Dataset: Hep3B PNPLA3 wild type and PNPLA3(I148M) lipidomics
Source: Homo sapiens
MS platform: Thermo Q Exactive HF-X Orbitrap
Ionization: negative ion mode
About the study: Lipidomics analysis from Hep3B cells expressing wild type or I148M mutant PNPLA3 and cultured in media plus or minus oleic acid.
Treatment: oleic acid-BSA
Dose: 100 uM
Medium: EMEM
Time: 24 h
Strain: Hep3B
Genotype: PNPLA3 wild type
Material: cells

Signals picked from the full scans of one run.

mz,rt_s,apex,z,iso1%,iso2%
210.8836,587,5.7e4,-,-,-
871.5443,587,5.5e4,-,-,-
774.9221,587,5.0e4,-,-,-
242.9943,587,4.9e4,-,-,-
830.5966,588,6.5e4,-,-,-
383.3532,588,5.4e4,-,-,-
842.5163,589,3.6e5,1,50,-
714.5078,589,3.3e5,-,-,-
765.5762,589,8.3e4,-,-,-
865.5207,589,7.4e4,-,-,-
900.5764,590,1.6e5,-,-,-
889.5204,590,1.0e5,-,-,-
764.5230,591,1.4e5,-,-,-
727.5998,591,1.3e5,1,68,-
844.5238,591,8.6e4,-,-,-
344.9788,591,8.2e4,-,-,-
997.5137,591,5.9e4,-,-,-
1019.5079,592,3.9e5,1,73,15
1013.4917,592,2.3e5,1,58,-
1613.0621,592,2.1e5,1,99,54
891.2360,592,2.0e5,-,-,-
875.9324,592,1.9e5,-,-,-
901.5059,592,1.1e5,-,-,-
840.6220,592,1.0e5,-,-,-
839.6184,592,8.7e4,-,-,-
892.2539,592,8.5e4,-,-,-
299.9188,593,3.0e5,-,-,-
1790.0556,593,1.7e5,1,108,59
1572.0841,593,1.3e5,-,-,-
220.8831,593,1.0e5,-,-,-
224.8798,593,7.9e4,-,-,-
221.1398,593,7.7e4,-,-,-
218.8773,593,5.5e4,-,-,-
743.5949,594,1.8e5,-,-,-
884.0277,594,1.7e5,-,-,-
1081.4780,594,1.6e5,1,42,-
967.4953,594,1.4e5,-,-,-
1087.4942,594,1.3e5,1,52,-
707.4673,594,8.9e4,-,-,-
1225.7412,594,8.7e4,-,-,-
935.5492,594,8.5e4,-,-,-
220.8769,594,8.3e4,-,-,-
219.8781,594,8.2e4,-,-,-
302.8326,594,7.7e4,-,-,-
859.5862,595,2.5e5,1,72,23
922.6105,595,1.1e5,1,59,-
846.5298,595,1.1e5,-,-,-
743.6344,595,1.0e5,-,-,-
664.4768,596,6.6e4,-,-,-
645.4497,596,6.3e4,-,-,-
242.1760,596,5.5e4,-,-,-
719.5386,596,4.9e4,-,-,-
754.4638,597,1.8e5,1,46,-
837.5475,597,1.1e5,-,-,-
800.4735,597,8.1e4,-,-,-
873.4708,597,6.1e4,-,-,-
804.4789,598,2.5e5,1,53,-
783.5860,598,5.8e4,-,-,-
850.4848,599,9.5e4,-,-,-
822.4518,599,8.7e4,-,-,-
866.4507,599,7.2e4,-,-,-
232.9862,599,5.5e4,-,-,-
872.4675,600,1.1e5,-,-,-
816.4352,600,6.0e4,-,-,-
911.5086,600,4.0e4,-,-,-
718.4822,600,2.3e5,-,-,-
763.5615,600,2.0e5,1,38,-
940.4546,600,6.2e4,-,-,-
454.4346,601,5.6e4,-,-,-
384.9353,601,4.4e4,-,-,-
868.5315,602,1.1e5,1,54,-
529.3899,602,1.0e5,-,-,-
863.5625,602,9.3e4,-,-,-
236.9298,602,6.2e4,-,-,-
898.4829,603,1.9e5,-,-,-
740.5236,603,7.7e4,-,-,-
1539.0452,603,6.3e4,-,-,-
1619.0373,603,5.7e4,-,-,-
808.9276,603,4.9e4,-,-,-
842.4501,603,4.4e4,-,-,-
960.4579,604,6.1e4,-,-,-
202.1333,604,4.9e4,-,-,-
595.3258,604,4.5e4,-,-,-
748.4881,605,3.5e5,1,47,-
876.5013,605,1.8e5,1,50,-
892.4665,605,1.2e5,1,38,-
761.5064,605,1.1e5,-,-,-
1297.7631,605,7.9e4,-,-,-
383.3529,605,7.7e4,-,-,-
313.2383,605,7.1e4,-,-,-
227.0920,605,5.2e4,-,-,-
718.5748,605,4.5e4,-,-,-
744.5959,605,4.4e4,-,-,-
210.8837,605,4.4e4,-,-,-
329.2332,605,4.2e4,-,-,-
717.6132,605,3.9e4,-,-,-
684.5030,605,3.9e4,-,-,-
785.5372,606,2.8e5,1,44,-
759.5627,606,2.7e5,1,50,-
862.5591,606,1.8e5,-,-,-
730.5476,606,1.6e5,-,-,-
899.4862,606,1.0e5,-,-,-
966.4706,606,8.0e4,-,-,-
876.5724,606,5.6e4,-,-,-
202.1284,606,5.4e4,-,-,-
801.8564,606,4.4e4,-,-,-
814.5277,606,4.1e4,-,-,-
1588.0560,607,1.4e5,1,90,42
780.4803,607,1.2e5,1,47,-
765.5260,608,2.0e5,-,-,-
954.5026,608,1.0e5,1,52,-
1604.0867,608,9.1e4,-,-,-
1072.6804,608,8.0e4,-,-,-
824.9733,608,6.7e4,-,-,-
841.5342,608,6.1e4,-,-,-
938.5262,608,5.3e4,-,-,-
206.1412,608,5.1e4,-,-,-
1090.4772,608,4.5e4,-,-,-
1538.0424,608,4.5e4,-,-,-
1028.5071,609,7.3e4,-,-,-
845.5228,609,6.7e4,-,-,-
848.4686,609,5.8e4,-,-,-
206.1359,609,5.2e4,-,-,-
1832.1798,609,5.0e4,-,-,-
239.1285,609,4.4e4,-,-,-
1136.6554,609,3.1e5,1,67,24
960.5193,609,1.9e5,1,50,-
878.5768,609,1.0e5,-,-,-
1109.6948,609,7.5e4,1,65,-
1058.6405,609,7.2e4,-,-,-
824.9895,609,6.5e4,-,-,-
744.4970,609,5.0e4,-,-,-
486.9965,609,4.0e4,-,-,-
398.3717,609,3.8e4,-,-,-
1204.6422,610,7.2e4,-,-,-
1605.0946,610,6.8e4,-,-,-
817.6848,610,5.8e4,-,-,-
211.0970,610,5.3e4,-,-,-
232.9310,610,4.7e4,-,-,-
1848.2123,611,6.6e4,1,145,82
228.9052,611,4.5e4,-,-,-
723.5069,612,5.9e4,-,-,-
702.5078,612,4.3e4,-,-,-
721.4967,613,3.2e5,-,-,-
894.5395,613,1.2e5,-,-,-
1630.1046,613,9.2e4,1,71,-
813.4902,613,7.7e4,-,-,-
619.4671,613,6.8e4,-,-,-
895.5329,614,1.8e5,1,68,-
791.5428,614,1.4e5,-,-,-
986.5346,614,1.3e5,-,-,-
440.4189,614,4.4e4,-,-,-
716.6152,614,4.2e4,-,-,-
871.5344,615,2.4e5,1,45,-
214.1345,615,1.6e5,-,-,-
409.3110,615,6.1e4,-,-,-
1516.0364,616,9.1e4,1,68,-
462.3220,616,4.9e4,-,-,-
872.4667,617,1.6e5,1,55,-
866.4491,617,1.0e5,-,-,-
736.8716,617,6.5e4,-,-,-
736.1322,617,6.4e4,-,-,-
551.4791,617,6.3e4,-,-,-
1542.0509,618,1.4e5,1,90,-
897.5482,618,5.4e4,-,-,-
907.6192,618,3.4e5,-,-,-
708.5184,618,1.2e5,-,-,-
239.0921,619,5.7e4,-,-,-
329.2334,619,4.9e4,-,-,-
898.4824,620,3.2e5,1,43,-
735.5815,620,2.2e5,-,-,-
831.6468,620,7.7e4,-,-,-
248.9526,620,7.6e4,-,-,-
1500.0041,620,7.0e4,1,121,-
687.5441,621,1.1e5,-,-,-
722.5879,621,1.1e5,-,-,-
966.4700,621,1.1e5,-,-,-
1568.0678,621,1.0e5,1,73,-
723.6260,621,6.0e4,-,-,-
813.5501,622,3.0e5,-,-,-
762.1103,622,1.2e5,-,-,-
1511.0325,622,1.2e5,-,-,-
1526.0205,623,3.2e5,1,102,60
815.5060,623,2.3e5,1,51,-
892.4655,623,1.8e5,1,70,-
876.4964,623,1.3e5,-,-,-
960.4540,623,1.3e5,-,-,-
756.4102,623,1.2e5,-,-,-
764.6043,623,1.1e5,-,-,-
768.6805,623,1.1e5,-,-,-
846.4707,623,9.4e4,-,-,-
715.6121,623,8.8e4,-,-,-
694.4804,623,8.0e4,-,-,-
474.2854,623,6.3e4,-,-,-
825.5056,623,5.8e4,-,-,-
762.8868,624,1.5e5,-,-,-
221.1542,624,9.5e4,-,-,-
1537.0488,625,3.2e5,1,80,54
815.6514,625,2.6e5,1,67,-
745.5510,625,9.1e4,-,-,-
